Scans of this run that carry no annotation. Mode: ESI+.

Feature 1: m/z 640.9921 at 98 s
<pre>
149.0641,0.431
254.9610,0.334
270.9173,0.529
278.8145,0.706
285.9513,0.510
407.1305,0.373
446.9529,0.510
519.9882,0.608
544.7895,0.412
602.0002,0.706
602.0338,1.000
614.2431,0.431
615.9349,0.334
619.9789,0.373
</pre>

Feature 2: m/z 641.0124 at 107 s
<pre>
244.9103,0.221
245.9075,0.221
247.8181,0.203
280.0419,0.230
364.3907,0.195
387.2600,0.248
495.3035,0.195
504.9525,0.301
515.8534,0.186
517.9695,0.239
567.0424,0.195
602.0131,0.584
609.1776,0.239
641.0096,1.000
</pre>

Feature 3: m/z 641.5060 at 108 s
<pre>
311.9441,0.579
336.3766,0.921
373.9354,0.684
424.9357,0.737
466.9959,0.631
472.0369,0.500
475.2855,0.657
485.8288,0.947
502.0073,0.789
531.9413,0.579
539.8308,0.552
540.0162,0.894
602.0262,1.000
622.0458,0.552
</pre>

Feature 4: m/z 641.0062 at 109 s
<pre>
228.9741,0.122
302.0804,0.142
327.1851,0.122
370.8583,0.122
394.9391,0.149
497.9948,0.135
507.8506,0.176
529.0922,0.196
544.4393,0.122
575.8839,0.142
581.9890,0.128
590.9093,0.162
609.7021,0.162
641.0083,1.000
</pre>

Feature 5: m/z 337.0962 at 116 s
<pre>
158.9724,0.500
223.0712,0.643
227.0847,0.429
232.8444,0.405
251.8879,0.667
253.0337,0.500
269.0122,0.500
277.9845,0.691
301.0161,0.667
308.8911,0.833
312.9251,0.786
315.0219,1.000
331.2183,0.548
335.0685,0.548
</pre>

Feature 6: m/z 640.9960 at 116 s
<pre>
145.0058,0.202
163.0255,0.214
248.9116,0.149
279.1732,0.155
324.9390,0.155
418.8761,0.179
506.7925,0.161
520.9368,0.137
536.1204,0.149
560.6014,0.202
602.0245,0.339
618.9265,0.155
631.4941,0.196
641.0016,1.000
</pre>

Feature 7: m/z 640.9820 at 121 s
<pre>
123.9754,0.440
172.9745,0.480
241.0075,0.660
246.9208,0.460
289.9425,0.440
298.9924,0.460
382.9308,0.500
409.0112,0.540
516.8319,0.500
553.5947,0.460
567.9980,0.640
582.0508,0.480
622.0262,0.480
640.9739,1.000
</pre>

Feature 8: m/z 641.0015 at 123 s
<pre>
183.9515,0.162
188.0039,0.188
290.0064,0.214
318.9950,0.239
323.9557,0.145
325.8594,0.197
413.9746,0.248
416.9517,0.179
422.2941,0.214
468.8443,0.171
524.3443,0.162
540.0151,0.162
602.0283,0.692
640.9943,1.000
</pre>

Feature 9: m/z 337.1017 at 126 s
<pre>
81.0754,0.057
99.9857,0.074
149.9290,0.054
175.1020,0.100
192.8469,0.068
248.9873,0.068
266.0566,0.083
275.0915,0.068
279.8056,0.057
296.9099,0.103
310.0466,0.051
313.2082,0.088
335.1964,0.077
337.1036,1.000
</pre>

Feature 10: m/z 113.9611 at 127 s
<pre>
90.9459,0.224
97.0635,0.047
100.9421,0.112
113.9628,1.000
</pre>

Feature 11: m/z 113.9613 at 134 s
<pre>
90.9482,0.236
100.9395,0.088
108.9508,0.061
113.9633,1.000
</pre>

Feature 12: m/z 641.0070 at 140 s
<pre>
186.0019,1.000
226.9701,0.786
274.9285,0.548
330.0712,0.595
341.2359,0.548
350.8133,0.548
350.8624,0.643
370.2732,0.667
532.5206,0.571
535.5750,0.762
544.9917,0.714
547.8823,0.619
562.0026,0.809
612.9877,0.619
</pre>

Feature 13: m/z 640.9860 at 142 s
<pre>
154.9409,0.580
188.0025,0.440
294.9410,0.600
414.0533,0.420
417.3104,0.580
427.0406,0.500
445.2241,0.420
517.9294,0.640
555.1149,0.620
562.0146,0.440
596.0491,0.460
602.0191,1.000
603.0272,0.480
622.0400,0.460
</pre>

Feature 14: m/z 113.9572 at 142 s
<pre>
86.0602,0.114
90.9465,1.000
100.9409,0.243
102.9382,0.090
108.9572,0.162
</pre>

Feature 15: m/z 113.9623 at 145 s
<pre>
90.9462,0.675
100.9422,0.123
113.9636,1.000
</pre>

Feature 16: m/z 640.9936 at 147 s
<pre>
187.9654,0.540
223.1013,0.500
301.2382,0.440
403.0277,0.480
417.9695,0.580
437.8467,0.660
437.9738,0.460
444.9561,0.580
452.8796,0.640
482.9241,0.700
525.3223,0.600
536.8104,0.500
545.5165,0.500
602.0210,1.000
</pre>

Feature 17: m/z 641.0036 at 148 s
<pre>
302.1817,0.290
323.1659,0.237
357.0394,0.237
357.8098,0.312
413.9545,0.462
427.0149,0.301
428.8837,0.237
497.2464,0.237
543.4969,0.323
584.0003,0.247
584.8058,0.280
600.1281,0.269
602.0280,0.860
641.0089,1.000
</pre>

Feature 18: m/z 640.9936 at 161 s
<pre>
206.0937,0.500
228.9478,0.423
273.9214,0.538
326.3815,0.442
342.9737,0.442
367.1243,0.423
394.8705,0.462
467.4396,0.481
483.0218,0.673
518.0162,0.500
582.0130,1.000
589.8372,0.423
602.0199,0.500
623.9979,0.519
</pre>

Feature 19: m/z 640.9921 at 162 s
<pre>
191.1134,0.375
230.9841,0.284
269.0057,0.273
335.9626,0.295
473.2201,0.318
479.9844,0.295
482.0069,0.261
502.9605,0.364
520.3020,0.375
588.8419,0.261
597.9406,0.273
602.0248,1.000
602.0914,0.284
603.0156,0.318
</pre>

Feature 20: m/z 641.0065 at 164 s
<pre>
165.0578,0.371
228.9526,0.295
251.9225,0.238
315.0058,0.333
407.8524,0.257
414.1296,0.381
444.9098,0.238
449.0979,0.238
501.9858,0.229
538.0164,0.229
549.9843,0.248
602.0172,0.343
625.3107,0.267
641.0047,1.000
</pre>

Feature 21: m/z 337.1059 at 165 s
<pre>
97.1015,0.063
133.0079,0.069
178.0433,0.076
182.0136,0.066
188.9630,0.051
202.9474,0.091
228.9109,0.079
241.9799,0.103
276.8584,0.054
297.8650,0.073
298.8680,0.063
331.2129,0.066
335.1814,0.051
337.1041,1.000
</pre>

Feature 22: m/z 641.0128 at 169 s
<pre>
175.0315,0.352
194.9114,0.394
331.9546,0.366
344.0925,0.394
369.0410,0.352
371.2255,0.394
376.8696,0.380
498.9185,0.451
539.0549,0.451
596.8629,0.352
597.9272,0.535
599.3336,0.366
602.0171,1.000
614.4030,0.380
</pre>

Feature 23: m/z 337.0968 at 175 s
<pre>
122.9848,0.588
150.9908,1.000
197.0146,0.529
227.9775,0.706
255.0987,0.618
272.0271,0.618
281.9272,0.500
282.9508,0.529
294.9145,0.588
309.9629,0.500
314.0237,0.853
314.8452,0.559
319.2879,0.676
321.2017,0.618
</pre>

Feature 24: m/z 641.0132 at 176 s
<pre>
86.0945,0.321
236.8542,0.245
304.9705,0.208
400.9733,0.208
516.2352,0.321
528.4641,0.311
539.5577,0.396
571.8931,0.217
582.0620,0.245
595.6925,0.208
602.0272,1.000
602.0815,0.245
603.0308,0.217
619.9856,0.274
</pre>

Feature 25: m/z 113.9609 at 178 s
<pre>
89.9601,0.041
90.9464,0.286
91.9462,0.064
100.9408,0.083
113.9620,1.000
</pre>

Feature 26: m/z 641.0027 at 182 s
<pre>
174.9073,0.195
283.7747,0.234
317.9989,0.305
323.4018,0.227
431.2981,0.188
493.1284,0.250
540.5567,0.203
557.9218,0.188
580.5703,0.352
594.5430,0.234
602.0184,0.742
603.0211,0.227
622.0363,0.609
641.0018,1.000
</pre>

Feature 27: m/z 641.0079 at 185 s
<pre>
239.0293,0.243
289.9758,0.252
298.1036,0.224
336.9847,0.421
353.9567,0.224
384.1191,0.234
391.9178,0.290
412.9723,0.280
414.9280,0.243
502.3483,0.271
549.1159,0.243
582.9787,0.299
602.0067,0.262
641.0009,1.000
</pre>

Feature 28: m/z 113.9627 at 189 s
<pre>
90.9458,0.267
91.0221,0.091
97.0635,0.080
100.9421,0.176
103.9890,0.091
110.0174,0.075
113.9629,1.000
</pre>

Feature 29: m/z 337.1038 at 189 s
<pre>
145.0624,0.070
197.0517,0.120
233.9999,0.083
235.8586,0.070
248.8456,0.060
252.9586,0.075
261.9567,0.063
264.9500,0.068
264.9868,0.075
276.0466,0.075
294.9161,0.053
335.1643,0.055
335.2748,0.060
337.1052,1.000
</pre>

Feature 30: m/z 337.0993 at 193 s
<pre>
108.9690,0.625
149.0084,0.575
161.0368,0.800
169.9570,0.525
182.0451,0.825
188.8293,0.475
198.9711,0.525
212.8694,0.550
226.7643,1.000
266.9835,0.575
292.8922,0.425
308.9056,0.775
309.1061,0.775
309.8527,0.600
</pre>

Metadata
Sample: blank injection
